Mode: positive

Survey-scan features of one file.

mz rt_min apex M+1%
914.698 3.77 5.0e4 -
913.697 3.77 4.1e4 -
762.077 3.78 1.4e5 -
308.200 3.79 8.4e4 20
322.178 3.83 6.8e4 20
214.917 4.01 1.1e6 -
84.958 4.01 1.0e6 -
232.927 4.01 1.0e5 -
279.092 4.01 6.2e4 -
298.041 4.01 5.3e4 -
246.241 4.27 1.6e5 13
435.167 4.27 1.9e5 17
187.127 4.27 1.4e5 9
261.110 4.40 1.5e5 11
196.169 4.50 1.0e5 -
214.917 4.51 1.1e6 -
84.958 4.51 1.1e6 -
344.875 4.51 2.0e5 -
232.927 4.51 1.0e5 -
279.091 4.51 5.9e4 -
298.040 4.51 4.9e4 -
158.154 4.66 1.2e5 9
292.206 4.67 7.4e4 19
225.195 4.71 5.3e4 -
274.276 4.89 4.7e5 14
230.249 4.92 4.4e4 11
97.992 4.93 5.3e4 -
290.267 4.95 1.1e5 14
616.177 4.97 1.3e5 32
142.976 4.99 4.2e4 -
214.917 5.01 1.1e6 -
84.958 5.01 9.8e5 -
344.875 5.01 1.9e5 -
232.927 5.01 9.8e4 -
279.093 5.01 6.2e4 13
298.041 5.01 4.3e4 -
414.299 5.02 3.7e4 25
125.985 5.03 2.0e5 -
288.291 5.08 3.7e4 17
242.285 5.11 2.2e5 14
